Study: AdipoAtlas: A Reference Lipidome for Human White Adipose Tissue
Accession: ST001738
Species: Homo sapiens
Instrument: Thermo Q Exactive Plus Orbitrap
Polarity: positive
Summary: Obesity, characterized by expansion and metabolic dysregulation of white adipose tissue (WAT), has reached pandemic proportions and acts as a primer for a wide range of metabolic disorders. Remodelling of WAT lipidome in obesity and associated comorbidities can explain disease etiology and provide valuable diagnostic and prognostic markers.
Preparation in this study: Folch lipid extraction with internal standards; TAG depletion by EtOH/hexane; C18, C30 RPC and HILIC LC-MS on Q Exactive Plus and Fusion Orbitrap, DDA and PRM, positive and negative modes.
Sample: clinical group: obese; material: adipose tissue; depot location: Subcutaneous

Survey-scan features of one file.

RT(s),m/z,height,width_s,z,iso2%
1335,901.757,4.1e6,24,-,-
1335,225.198,2.9e6,20,2,-
1336,100.199,3.3e7,13,-,-
1337,900.763,3.0e6,9,1,34
1337,900.741,2.8e6,18,1,-
1338,100.088,5.1e7,3,-,-
1338,904.813,9.7e6,32,-,-
1340,158.027,1.5e7,7,-,-
1343,100.311,7.7e6,5,-,-
1346,900.846,3.9e6,6,-,-
1347,158.027,1.9e7,10,-,-
1347,898.785,4.7e6,17,1,-
1348,102.128,3.5e7,8,-,-
1350,100.088,3.3e7,7,-,-
1350,100.199,2.1e7,9,-,-
1350,952.822,4.6e6,16,-,-
1350,901.850,3.0e6,5,-,-
1351,102.128,4.6e7,3,-,-
1352,950.816,1.9e7,16,1,-
1352,874.750,2.9e6,4,-,-
1352,900.763,2.6e6,8,1,30
1353,102.128,5.0e7,3,-,-
1354,158.027,2.1e7,8,-,-
1354,905.756,1.8e7,38,-,-
1354,216.085,1.2e7,7,-,-
1354,921.730,5.1e6,52,-,-
1354,100.076,4.3e6,9,-,-
1355,810.754,1.8e7,12,1,18
1356,907.763,4.0e6,35,-,-
1356,100.088,2.9e7,12,-,-
1356,102.978,4.9e6,5,-,-
1357,100.199,1.8e7,10,-,-
1357,216.085,1.3e7,4,-,-
1358,158.027,2.1e7,4,-,-
1358,922.733,3.1e6,54,1,-
1359,841.725,3.4e6,15,1,16
1359,906.759,1.2e7,58,-,-
1359,102.977,3.2e6,4,3,-
1359,860.769,2.9e6,9,1,-
1360,839.779,5.5e6,13,1,-
1360,216.085,1.2e7,4,-,-
1361,900.847,2.6e6,6,1,-
1362,198.185,1.0e7,5,-,-
1362,215.089,2.5e6,39,-,-
1363,103.090,6.5e6,8,-,-
1363,103.089,2.8e6,9,-,-
1364,102.978,1.1e7,5,-,-
1364,930.828,2.5e6,16,-,-
1365,868.744,5.0e6,29,1,-
1365,103.131,3.7e6,9,-,-
1365,141.000,7.0e6,5,-,-
1365,883.715,2.5e6,29,-,-
1365,103.201,2.2e6,20,-,-
1366,102.978,1.2e7,10,-,-
1366,103.090,7.7e6,6,-,-
1366,144.982,3.9e6,6,-,-
1366,867.741,8.7e6,29,-,-
1366,886.785,2.9e6,18,1,-
1367,198.185,9.8e6,5,-,-
1368,100.088,1.7e7,7,-,-
1368,144.982,4.5e6,5,-,-
1370,893.756,6.1e6,45,-,-
1370,856.774,2.0e6,21,-,-
1370,912.801,4.1e6,20,1,-
1372,894.760,3.9e6,46,-,-
1373,144.982,4.5e6,2,-,-
1373,100.088,1.3e7,10,-,-
1374,216.085,1.2e7,4,-,-
1374,198.185,1.2e7,8,-,-
1374,100.076,4.1e6,13,-,-
1374,102.128,7.8e7,8,1,-
1374,102.978,7.5e6,3,-,-
1374,141.000,7.1e6,6,-,-
1375,100.087,5.1e6,9,-,-
1375,939.820,3.0e6,19,-,-
1376,102.128,8.2e7,2,1,-
1377,141.000,7.1e6,3,-,-
1378,198.185,1.2e7,2,-,-
1378,938.816,4.5e6,20,-,-
1378,215.089,2.2e6,6,-,-
1379,102.128,9.0e7,3,1,-
1379,216.085,1.4e7,8,-,-
1380,102.128,9.4e7,4,1,-
1381,103.132,6.8e6,3,-,-
1382,144.982,6.3e6,6,-,-
1382,100.088,8.6e6,2,-,-
1383,159.011,2.4e6,49,-,-
1384,146.980,3.1e6,21,-,-
1385,102.128,9.8e7,5,1,-
1386,158.027,2.5e7,26,-,-
1386,141.000,7.8e6,3,-,-
1386,212.074,2.1e6,68,-,-
1387,144.982,6.3e6,9,-,-
1387,384.347,2.7e6,71,-,-
1388,102.128,9.7e7,2,-,-
1388,141.000,6.5e6,3,-,-
1388,214.084,2.2e6,16,-,-
1389,102.128,9.3e7,4,-,-
1389,102.978,1.2e7,11,-,-
1391,216.085,1.3e7,6,-,-
1391,103.201,2.8e6,6,-,-
1392,102.977,6.2e6,3,-,-
1393,102.978,1.4e7,4,-,-
1393,102.128,9.1e7,8,-,-
1393,931.772,1.5e7,25,1,24
1394,947.746,5.1e6,26,1,26
1394,103.201,3.4e6,11,-,-
1394,105.980,2.1e6,5,-,-
1394,103.090,1.0e7,13,-,-
1394,103.089,3.9e6,7,-,-
1395,216.085,1.3e7,4,-,-
1395,915.820,2.2e7,19,1,9
1396,141.000,7.0e6,5,-,-
1396,105.869,5.0e6,5,-,-
1396,215.089,2.4e6,15,-,-
1397,144.982,5.2e6,10,-,-
1397,105.980,3.9e6,5,-,-
1398,914.817,3.4e7,19,-,-
1398,924.801,1.2e7,14,1,-
1398,105.869,6.3e6,4,-,-
1398,976.832,3.8e6,21,-,-
1398,103.089,3.2e6,4,-,-
1399,102.978,1.3e7,7,-,-
1399,105.868,2.5e6,4,-,-
1399,216.085,1.4e7,5,-,-
1399,198.185,1.2e7,8,-,-
1399,159.030,2.1e6,47,-,-
1400,146.980,2.4e6,5,-,-
1400,102.128,9.0e7,2,-,-
1400,955.842,8.1e6,14,-,-
1400,977.835,2.8e6,21,-,-
1401,105.869,5.9e6,9,-,-
1401,973.762,2.8e6,16,-,-
1402,158.027,2.5e7,8,-,-
1402,950.816,2.3e7,16,1,-
1402,141.000,8.6e6,4,1,-
1402,957.788,8.1e6,17,1,22
1402,103.090,6.0e6,8,-,-
1402,215.089,2.6e6,6,-,-
1402,198.185,1.2e7,3,-,-
1404,216.085,1.3e7,2,-,-
1404,100.076,4.3e6,5,-,-
1405,102.128,1.0e8,2,-,-
1405,231.116,8.0e6,50,-,-
1405,141.000,7.3e6,4,-,-
1406,214.095,2.1e6,11,-,-
1406,102.128,9.8e7,2,-,-
1406,215.089,2.3e6,3,-,-
1407,198.185,1.4e7,14,-,-
1407,144.982,6.8e6,3,-,-
1407,100.076,4.0e6,2,-,-
1408,141.000,7.0e6,5,-,-
1408,906.790,2.5e6,12,-,-
1409,103.132,7.8e6,6,-,-
1409,100.076,4.2e6,4,-,-
1409,146.980,3.4e6,10,-,-
1409,149.023,2.0e6,5,-,-
1411,338.342,4.1e6,53,-,-
1411,102.128,9.8e7,3,-,-
1412,216.085,1.4e7,2,1,-
1412,214.084,2.2e6,11,-,-
1412,215.089,2.3e6,5,-,-
1413,829.725,4.5e6,8,1,-
1413,102.128,8.5e7,4,-,-
1413,871.714,4.3e6,9,-,-
1414,216.085,1.1e7,8,-,-
1414,100.076,4.1e6,9,-,-
1414,215.089,2.3e6,8,-,-
1415,827.780,5.9e7,8,1,14
1415,855.740,1.4e7,10,1,-
1415,872.718,2.5e6,8,-,-
1417,857.747,3.0e6,9,-,-
1417,551.503,6.1e6,11,1,12
1417,219.198,2.1e6,4,-,-
1418,851.830,3.1e6,8,1,-
1419,212.694,2.5e6,11,-,-
1420,854.798,7.9e6,10,-,-
1421,883.763,3.2e6,44,-,-
1421,878.849,2.1e6,11,-,-
1422,577.519,1.3e7,24,1,11
1422,876.837,9.5e6,10,-,-
1422,876.731,3.0e6,10,1,-
1422,876.883,2.4e6,17,-,-
1423,881.816,2.4e6,16,-,-
1424,876.871,2.6e6,15,-,-
1424,877.747,3.3e6,13,-,-
1425,880.813,1.6e7,16,-,-
1425,100.422,5.7e6,5,-,-
1426,882.759,9.5e6,45,-,-
1426,877.759,8.1e6,23,1,-
1426,219.198,5.3e6,8,2,-
1426,897.730,3.9e6,21,1,-
1427,100.311,1.0e7,3,-,-
1427,219.449,2.9e6,14,-,-
1427,102.128,2.8e7,18,-,-
1427,876.744,5.7e6,13,-,-
1427,219.198,5.1e6,14,-,-
1428,877.849,7.9e6,12,1,-
1428,604.538,3.9e6,23,-,-
1428,877.862,2.7e6,30,-,-
1428,859.775,2.0e6,8,1,-
1428,100.311,3.4e7,8,-,-
1428,100.311,1.4e7,4,-,-
1429,158.027,9.5e6,4,-,-
1429,902.862,4.5e6,7,1,-
1429,877.874,2.1e6,25,-,-
1429,902.779,2.2e6,5,-,-
1430,603.534,7.8e6,27,-,-
1432,100.312,4.6e7,5,-,-
1432,876.846,8.8e6,9,1,-
1432,902.862,5.5e6,5,1,22
1432,900.800,4.6e6,23,-,-
1433,158.027,1.1e7,4,-,-
1433,100.535,9.4e6,8,-,-
1434,100.423,3.1e7,9,3,-
1434,100.422,1.2e7,5,3,-
1434,100.645,3.1e6,17,-,-
1434,901.803,3.1e6,13,-,-
1434,225.701,2.7e6,38,2,-
1435,100.312,4.9e7,21,3,-
1436,902.876,2.6e6,12,-,-
1437,100.423,2.9e7,5,-,-
1437,100.646,8.5e6,6,-,-
1438,926.816,2.4e7,22,-,-
1439,876.744,3.8e6,13,-,-
1439,100.423,2.7e7,11,-,-
1439,158.027,1.2e7,7,-,-
1440,927.819,1.7e7,20,-,-
1441,902.778,2.9e6,9,-,-
1441,877.768,2.6e6,7,1,-
1442,158.027,1.5e7,5,-,-
1442,881.756,1.4e7,46,-,-
1442,100.534,7.8e6,4,-,-
1442,100.646,7.3e6,3,-,-
1442,876.846,6.5e6,4,-,-
1443,903.866,3.5e6,4,-,-
1445,100.646,7.0e6,9,-,-
1445,910.780,2.6e6,33,-,-
1446,876.859,2.5e6,9,-,-
1447,102.128,2.1e7,4,-,-
1447,952.832,1.6e7,16,1,23
1449,158.027,1.8e7,3,-,-
1449,198.185,7.6e6,9,-,-
1449,902.862,4.2e6,4,-,-
1450,158.027,1.6e7,2,-,-
1450,882.790,4.1e6,19,-,-
1451,216.085,9.3e6,9,-,-
1451,215.089,2.3e6,35,1,-
1452,103.202,6.2e6,4,-,-
1452,877.848,2.6e6,4,-,-
1452,158.027,1.8e7,5,-,-
1452,909.810,2.8e6,14,-,-
1453,103.314,4.4e6,4,-,-
1453,216.085,1.0e7,6,-,-
1453,883.793,2.6e6,18,-,-
1454,103.202,8.4e6,3,-,-
1454,100.646,4.3e6,4,-,-
1454,908.805,3.5e6,14,-,-
1454,103.201,3.3e6,2,-,-
1455,903.866,2.7e6,5,1,-
1455,198.185,9.0e6,6,-,-
1456,141.000,6.4e6,13,-,-
1457,930.838,4.6e7,24,-,-
1457,103.314,5.8e6,6,-,-
1457,839.789,4.6e6,18,-,-
1457,103.313,2.4e6,9,-,-
1458,102.128,3.5e7,13,-,-
1458,100.534,7.3e6,6,-,-
1458,931.841,1.1e7,19,-,-
1458,933.787,5.3e6,84,-,-
1459,103.202,9.6e6,20,-,-
1459,100.076,3.9e6,29,-,-
1459,100.312,3.8e7,9,-,-
1459,158.027,2.0e7,7,-,-
1460,932.844,2.2e6,17,-,-
1461,902.864,4.8e6,16,1,-
1461,144.982,4.7e6,9,1,-
1462,100.423,2.5e7,21,-,-
1463,100.422,9.8e6,14,-,-
1463,862.785,7.5e6,21,1,-
1464,100.311,4.1e7,5,-,-
1464,907.772,2.1e7,43,1,20
1464,141.000,6.8e6,2,-,-
1465,100.535,8.0e6,6,-,-
1465,100.312,3.8e7,8,-,-
1465,198.185,9.6e6,7,-,-
1466,102.128,5.5e7,8,-,-
1466,158.027,2.1e7,4,-,-
1467,888.801,4.4e6,20,1,-
1468,216.085,1.3e7,5,-,-
1468,103.132,5.1e6,4,-,-
1469,100.423,2.0e7,6,-,-
1470,100.535,5.5e6,9,-,-
1470,144.982,5.2e6,8,-,-
1470,103.131,5.1e6,4,-,-
1471,198.185,1.1e7,5,-,-
1471,902.863,3.2e6,7,-,-
1472,832.775,4.4e6,15,1,-
1473,216.085,1.3e7,3,-,-
1475,100.423,1.5e7,9,-,-
1475,144.982,6.2e6,5,-,-
1475,100.076,4.9e6,11,-,-
1475,858.790,8.2e6,17,-,-
1475,141.000,7.8e6,11,-,-
1476,102.128,8.4e7,9,-,-
1476,216.085,1.4e7,10,-,-
1476,103.202,5.0e6,3,-,-
1476,158.027,2.5e7,5,1,-
1477,859.794,5.2e6,16,-,-
1477,215.089,2.1e6,5,-,-
1477,103.132,6.5e6,5,-,-
1478,144.982,6.4e6,4,-,-
1479,102.128,8.9e7,2,-,-
1479,923.745,6.4e6,33,-,-
1479,103.202,4.2e6,4,-,-
1479,158.027,2.4e7,3,-,-
1480,102.128,9.3e7,5,1,-
1480,100.312,1.4e7,7,-,-
1480,214.095,2.3e6,7,-,-
1481,924.749,4.1e6,34,-,-
1481,102.128,9.7e7,3,1,-
1481,198.185,1.3e7,10,-,-
1481,144.982,7.4e6,2,-,-
1481,100.076,4.3e6,6,-,-
1481,214.084,2.1e6,13,-,-
1482,146.980,3.3e6,19,-,-
1483,141.000,7.7e6,9,-,-
1483,102.128,1.0e8,3,1,-
1483,158.027,2.5e7,12,1,-
1485,100.076,4.2e6,7,-,-
1486,102.128,1.0e8,5,-,-
1486,144.982,7.2e6,6,-,-
1487,835.794,3.1e6,21,-,-
1487,860.807,2.8e6,16,1,22
1487,214.084,2.4e6,27,-,-
1488,808.775,4.2e6,21,1,-
1488,216.085,1.5e7,9,-,-
1488,141.000,7.6e6,5,-,-
1489,839.789,9.9e6,15,1,9
1489,144.982,7.3e6,4,-,-
1489,834.791,5.1e6,24,-,-
1489,146.980,3.7e6,8,-,-
1489,215.089,2.5e6,7,-,-
1489,198.185,1.3e7,6,-,-
1490,100.312,5.6e6,5,-,-
1490,102.128,9.1e7,3,-,-
1490,838.785,1.8e7,15,-,-
1490,870.760,3.2e6,29,1,14
1491,954.848,1.9e7,29,1,-
1491,885.730,2.1e6,30,1,-
1492,141.000,6.7e6,5,-,-
1492,159.011,2.2e6,26,-,-
1492,869.756,5.6e6,27,-,-
1493,103.202,3.5e6,6,-,-
1493,956.854,4.5e6,27,-,-
1493,215.089,2.0e6,4,-,-
1494,100.076,4.1e6,5,-,-
1494,101.869,2.5e6,5,-,-
1495,884.806,4.4e6,24,-,-
1495,102.128,9.3e7,2,1,-
1495,867.811,5.2e6,17,-,-
1496,141.000,7.7e6,5,-,-
1497,103.202,3.9e6,9,-,-
1497,885.809,3.2e6,24,-,-
1497,103.314,2.5e6,18,-,-
1497,916.832,6.9e7,18,1,22
1497,910.822,6.4e6,16,1,26
1497,101.869,3.2e6,4,-,-
1498,158.027,2.4e7,12,1,-
1498,895.772,1.2e7,35,-,-
1498,934.791,3.4e6,70,-,-
1498,198.185,1.3e7,5,-,-
1499,144.982,7.4e6,9,-,-
1499,897.779,2.6e6,34,1,-
1500,141.000,7.0e6,2,-,-
1500,100.076,4.3e6,4,-,-
1500,146.980,3.4e6,11,-,-
1501,149.023,2.1e6,34,-,-
1502,159.011,2.5e6,15,-,-
1503,896.775,7.6e6,34,-,-
1503,100.076,4.5e6,6,-,-
1503,146.980,3.7e6,3,-,-
1503,103.956,2.0e6,31,-,-
1504,198.185,1.3e7,4,-,-
1505,911.746,4.6e6,38,1,-
1505,103.956,2.2e6,2,-,-
1506,141.000,8.4e6,7,-,-
1506,158.027,2.6e7,6,-,-
1507,198.185,1.4e7,3,-,-
1507,215.089,2.5e6,14,-,-
1507,214.085,2.1e6,15,-,-
1507,214.095,2.2e6,11,-,-
1509,144.982,8.5e6,9,-,-
1510,214.085,2.4e6,4,-,-
1511,141.000,8.6e6,3,-,-
1511,198.185,1.5e7,7,-,-
1511,103.132,8.1e6,5,-,-
1511,149.023,2.3e6,8,-,-
1512,159.011,2.3e6,12,-,-
1513,158.027,2.6e7,5,-,-
